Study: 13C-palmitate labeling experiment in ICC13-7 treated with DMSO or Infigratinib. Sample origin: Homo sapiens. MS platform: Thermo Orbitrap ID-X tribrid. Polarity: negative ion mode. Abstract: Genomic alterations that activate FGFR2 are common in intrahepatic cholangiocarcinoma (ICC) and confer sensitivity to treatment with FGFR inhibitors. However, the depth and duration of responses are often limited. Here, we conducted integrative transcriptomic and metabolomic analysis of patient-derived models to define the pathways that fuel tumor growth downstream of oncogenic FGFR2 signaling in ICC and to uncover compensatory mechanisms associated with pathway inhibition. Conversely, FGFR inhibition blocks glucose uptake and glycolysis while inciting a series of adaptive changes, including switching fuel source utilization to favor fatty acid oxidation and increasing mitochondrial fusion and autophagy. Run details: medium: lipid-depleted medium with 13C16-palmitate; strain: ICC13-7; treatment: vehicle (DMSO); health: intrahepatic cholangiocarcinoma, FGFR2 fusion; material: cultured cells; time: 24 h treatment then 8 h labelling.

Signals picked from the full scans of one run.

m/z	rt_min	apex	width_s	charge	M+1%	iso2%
105.000	25.25	1.7e5	5	-	-	-
162.960	25.25	1.0e5	11	-	-	-
144.975	25.27	1.9e5	9	-	-	-
166.957	25.27	1.8e5	11	-	-	-
194.906	25.27	1.7e5	22	-	-	-
122.967	25.27	1.3e5	11	-	-	-
90.971	25.30	4.4e5	22	-	-	-
175.043	25.31	5.6e5	11	1	2	-
116.929	25.31	2.3e5	16	-	-	-
144.975	25.31	2.0e5	8	-	-	-
122.968	25.31	1.4e5	11	-	-	-
172.958	25.31	1.1e5	14	-	-	-
166.957	25.31	9.0e4	11	-	-	-
100.986	25.34	1.0e6	14	-	-	-
105.000	25.34	1.7e5	5	-	-	-
166.958	25.36	7.5e4	5	-	-	-
144.975	25.39	1.9e5	8	1	2	-
162.960	25.39	1.0e5	19	-	-	-
166.957	25.40	1.7e5	8	-	-	-
156.943	25.40	1.5e5	27	-	-	-
172.958	25.40	1.2e5	16	1	1	6
76.970	25.43	6.3e5	8	-	-	-
144.975	25.43	2.2e5	8	1	2	-
116.929	25.43	2.1e5	8	-	-	-
96.970	25.43	1.8e5	76	-	-	-
144.975	25.45	1.9e5	5	1	2	-
122.968	25.45	1.2e5	8	1	1	-
166.957	25.45	7.9e4	11	-	-	-
100.986	25.48	8.5e5	8	-	-	-
175.043	25.48	5.5e5	11	-	-	-
90.971	25.48	4.4e5	16	-	-	-
116.929	25.48	2.3e5	8	-	-	-
166.957	25.48	1.3e5	8	-	-	-
105.000	25.49	1.7e5	10	-	-	-
116.929	25.49	9.2e4	5	-	-	-
194.906	25.54	1.6e5	11	-	-	-
122.967	25.54	1.1e5	11	-	-	-
100.986	25.57	9.4e5	8	-	-	-
76.970	25.57	6.4e5	8	-	-	-
144.975	25.58	2.0e5	11	-	-	-
166.957	25.58	1.4e5	19	-	-	-
188.939	25.58	8.6e4	8	-	-	-
175.043	25.61	5.5e5	8	-	-	-
105.000	25.61	1.9e5	14	-	-	-
100.986	25.66	8.4e5	6	-	-	-
144.975	25.66	1.8e5	8	-	-	-
122.968	25.66	1.3e5	11	-	-	-
100.986	25.67	2.5e5	6	-	-	-
116.929	25.67	2.3e5	16	-	-	-
144.975	25.67	1.9e5	8	-	-	-
188.939	25.67	9.1e4	8	-	-	-
175.043	25.70	5.8e5	8	1	6	-
175.043	25.72	2.4e5	11	1	14	7
194.906	25.72	9.4e4	11	-	-	-
76.970	25.75	6.6e5	16	-	-	-
122.968	25.75	9.4e4	7	-	-	-
175.043	25.76	5.7e5	8	-	-	-
144.975	25.76	1.9e5	9	-	-	-
122.967	25.76	1.2e5	16	-	-	-
172.958	25.76	1.1e5	11	-	-	-
188.939	25.76	8.3e4	5	-	-	-
100.986	25.80	8.8e5	11	-	-	-
212.075	25.80	7.5e5	11	-	-	-
116.929	25.80	2.2e5	8	-	-	-
122.968	25.80	8.2e4	8	-	-	-
116.929	25.81	9.7e4	9	-	-	-
194.906	25.81	9.7e4	11	-	-	-
105.000	25.84	1.7e5	5	-	-	-
166.957	25.85	7.4e4	14	-	-	-
116.929	25.89	2.4e5	14	-	-	-
194.906	25.89	1.7e5	5	-	-	-
78.959	25.89	1.6e5	11	-	-	-
100.986	25.90	8.7e5	5	-	-	-
144.975	25.90	1.8e5	11	1	1	-
76.970	25.93	6.5e5	8	-	-	-
175.043	25.93	5.9e5	8	1	6	-
116.929	25.93	2.2e5	8	-	-	-
194.906	25.93	1.6e5	14	-	-	-
172.958	25.93	1.1e5	14	-	-	-
95.980	25.93	8.6e4	33	-	-	-
166.957	25.95	1.4e5	11	-	-	-
100.986	25.98	8.5e5	9	-	-	-
90.971	25.98	4.7e5	14	-	-	-
175.043	25.99	5.8e5	5	-	-	-
144.975	25.99	1.8e5	16	1	3	-
212.075	26.02	8.0e5	19	1	10	4
76.970	26.02	6.3e5	11	-	-	-
116.929	26.04	2.5e5	16	-	-	-
175.043	26.07	5.5e5	8	1	2	3
144.975	26.07	1.8e5	8	1	3	-
156.943	26.07	1.6e5	37	-	-	-
162.960	26.07	1.5e5	30	-	-	-
122.967	26.07	1.1e5	14	-	-	-
188.939	26.07	9.8e4	24	-	-	-
228.932	26.07	8.3e4	33	-	-	-
175.043	26.08	2.5e5	6	1	5	7
172.958	26.08	1.2e5	8	-	-	-
100.986	26.11	8.1e5	8	-	-	-
76.970	26.11	6.3e5	19	-	-	-
90.971	26.11	4.9e5	14	-	-	-
